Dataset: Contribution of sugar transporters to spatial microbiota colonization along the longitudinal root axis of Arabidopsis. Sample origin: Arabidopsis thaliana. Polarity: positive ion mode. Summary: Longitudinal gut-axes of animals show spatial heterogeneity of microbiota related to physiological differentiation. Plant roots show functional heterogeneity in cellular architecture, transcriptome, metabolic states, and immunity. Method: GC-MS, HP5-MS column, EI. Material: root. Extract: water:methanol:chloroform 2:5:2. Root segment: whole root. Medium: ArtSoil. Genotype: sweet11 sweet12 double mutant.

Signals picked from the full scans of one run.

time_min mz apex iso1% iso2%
5.14 178.0 1.3e4 18 12
5.15 176.1 2.3e4 19 -
5.16 146.1 1.8e4 - -
5.17 155.0 2.4e4 19 -
5.17 100.0 1.6e4 - -
5.17 110.9 6.8e3 - -
5.17 101.0 3.8e3 - -
5.17 114.0 3.4e3 - -
5.17 139.0 2.8e3 - -
5.17 71.1 2.1e4 - -
5.17 99.1 1.6e4 - -
5.17 157.0 1.2e4 18 -
5.17 141.0 1.2e4 - -
5.17 142.1 2.5e3 - -
5.17 85.1 1.3e4 - -
5.17 98.1 8.2e3 - -
5.19 94.5 1.3e4 - -
5.19 137.0 1.2e4 - -
5.19 88.0 9.3e3 - -
5.19 96.3 2.8e3 - -
5.19 135.0 1.9e4 - -
5.19 192.0 1.7e4 21 9
5.19 166.0 1.4e4 14 7
5.19 138.0 1.4e4 - -
5.19 162.0 1.3e4 19 9
5.19 208.0 1.2e4 - -
5.19 132.0 8.1e3 - -
5.19 81.0 7.3e3 - -
5.19 115.0 4.9e3 - -
5.19 120.9 4.8e3 - -
5.20 102.0 2.7e3 - -
5.22 97.0 4.6e3 - -
5.23 221.0 3.2e3 - -
5.23 89.0 9.0e3 - -
5.23 159.0 8.9e3 - -
5.29 119.0 3.6e3 - -
5.29 173.0 3.2e3 18 -
5.29 85.1 1.6e4 - -
5.29 113.1 6.0e3 - -
5.29 99.0 4.7e3 - -
5.29 178.0 3.6e3 21 17
5.32 191.0 1.5e4 19 -
5.32 106.0 5.2e3 - -
5.35 189.0 4.6e3 22 -
5.35 220.1 3.7e3 - -
5.35 204.1 9.1e3 22 -
5.36 159.1 1.3e4 - -
5.39 62.0 2.7e3 - -
5.39 118.0 1.8e4 - -
5.39 90.0 1.4e4 - -
5.39 63.0 1.3e4 - -
5.39 97.0 5.1e3 - -
5.39 116.0 5.0e3 - -
5.39 92.0 4.2e3 - -
5.39 198.0 3.8e3 - -
5.39 76.0 1.8e4 - -
5.39 104.0 1.6e4 - -
5.39 91.0 1.5e4 - -
5.39 100.0 9.0e3 - -
5.39 61.0 7.8e3 - -
5.39 105.0 7.5e3 - -
5.39 121.0 4.7e3 - -
5.40 81.0 1.8e4 - -
5.40 119.0 1.6e4 - -
5.40 157.0 1.5e4 12 -
5.40 123.0 1.0e4 - -
5.40 125.0 8.4e3 - -
5.40 137.0 8.1e3 18 13
5.40 117.0 6.8e3 - -
5.40 87.0 6.8e3 - -
5.40 96.0 6.6e3 - -
5.40 102.0 4.2e3 - -
5.40 124.0 4.1e3 - -
5.40 181.0 2.8e3 - -
5.40 177.1 1.1e4 16 -
5.40 156.0 8.3e3 - -
5.41 101.0 4.5e3 - -
5.41 66.0 1.9e4 - -
5.41 115.0 4.9e3 - -
5.41 66.9 3.6e3 - -
5.41 133.0 2.3e4 - -
5.41 251.0 5.2e3 25 18
5.41 208.0 5.1e3 - -
5.41 249.9 3.1e3 - -
5.42 265.0 1.7e4 26 21
5.42 205.0 1.4e4 23 -
5.42 248.9 1.0e4 - -
5.42 175.0 8.9e3 - -
5.42 262.1 7.2e3 - -
5.42 189.0 5.6e3 - -
5.42 159.1 8.6e3 - -
5.46 140.0 2.9e3 - -
5.47 160.0 1.1e4 13 7
5.50 132.0 1.1e4 - -
5.50 126.0 9.9e3 - -
5.50 216.0 8.9e3 - -
5.50 93.0 5.1e3 - -
5.52 70.1 1.9e4 - -
5.52 84.1 1.4e4 - -
5.52 99.1 1.4e4 - -
5.52 98.1 1.0e4 - -
5.52 112.1 4.5e3 - -
5.52 83.0 3.0e3 - -
5.52 142.2 1.3e4 - -
5.52 113.1 8.9e3 - -
5.54 235.1 5.2e3 19 18
5.55 155.0 6.7e3 - -
5.55 81.0 5.3e3 - -
5.55 121.0 2.7e3 15 -
5.56 117.0 1.7e4 - -
5.56 105.0 4.0e3 - -
5.57 89.0 1.2e4 - -
5.58 161.0 2.9e3 20 -
5.60 251.0 3.7e3 25 17
5.63 128.0 8.3e3 - -
5.64 265.0 4.8e3 - -
5.64 249.0 4.0e3 25 -
5.65 157.0 4.2e3 16 -
5.65 129.0 3.8e3 - -
5.66 116.0 4.3e3 - -
5.67 144.0 7.0e3 17 -
5.67 112.1 4.3e3 - -
5.67 100.0 4.3e3 - -
5.67 99.1 4.0e3 - -
5.67 82.1 3.6e3 - -
5.67 84.1 1.1e4 - -
5.67 98.1 6.7e3 - -
5.67 83.1 4.6e3 - -
5.68 89.0 8.6e3 - -
5.72 104.0 1.8e4 - -
5.72 89.0 1.7e4 13 -
5.72 119.1 1.2e4 - -
5.72 105.0 3.4e3 - -
5.73 99.1 5.7e3 - -
5.73 85.1 1.6e4 - -
5.73 84.1 9.6e3 - -
5.75 81.0 4.2e3 - -
5.76 70.1 2.3e4 - -
5.76 113.1 1.9e4 10 -
5.76 112.1 1.1e4 - -
5.76 156.1 3.0e3 - -
5.76 97.0 2.8e3 - -
5.78 117.0 4.2e3 - -
5.80 102.1 9.8e3 - -
5.81 99.1 5.5e3 - -
5.81 98.1 4.5e3 - -
5.81 129.0 9.0e3 - -
5.81 87.0 3.5e3 - -
5.85 146.1 2.6e3 - -
5.88 251.0 3.6e3 - -
5.88 98.0 4.0e3 - -
5.88 219.1 3.1e3 24 -
5.88 102.0 1.9e4 - -
5.88 160.0 4.1e3 - -
5.89 175.1 1.4e4 14 -
5.89 86.0 5.6e3 - -
5.90 237.1 2.6e3 17 -
5.96 122.0 1.2e4 14 -
5.96 136.0 8.4e3 - -
5.96 97.0 4.6e3 - -
5.96 83.1 3.0e3 - -
5.96 137.0 2.9e3 - -
5.97 191.0 1.2e4 24 -
5.97 189.0 4.1e3 - -
5.97 247.0 3.8e3 - -
5.97 263.0 2.9e3 - -
5.97 176.9 2.6e3 - -
5.98 279.0 7.8e3 31 -
5.98 193.0 4.6e3 - -
5.99 112.1 6.8e3 - -
5.99 140.0 3.9e3 - -
5.99 67.0 3.0e3 - -
5.99 181.1 1.7e4 8 -
5.99 139.0 4.0e3 - -
5.99 180.0 3.1e3 - -
6.00 113.1 4.7e3 - -
6.00 97.0 4.0e3 - -
6.00 171.1 3.8e3 17 -
6.00 87.0 3.6e3 - -
6.02 154.0 6.4e3 - -
6.04 115.0 3.6e3 - -
6.08 99.1 5.0e3 - -
6.11 97.1 4.7e3 - -
6.11 128.1 4.6e3 - -
6.12 174.0 1.0e4 18 8
6.12 89.0 2.6e3 - -
6.13 228.0 5.8e3 15 7
6.13 98.1 7.6e3 - -
6.14 84.1 2.4e4 - -
6.14 113.1 1.8e4 11 -
6.14 99.1 9.5e3 - -
6.14 83.1 4.9e3 - -
6.14 170.2 3.8e3 - -
6.15 70.1 2.2e4 - -
6.15 151.0 1.1e4 15 7
6.15 166.0 3.2e3 - -
6.16 112.1 9.1e3 - -
6.17 115.0 3.3e3 - -
6.17 123.9 3.0e3 - -
6.17 193.0 1.9e4 18 11
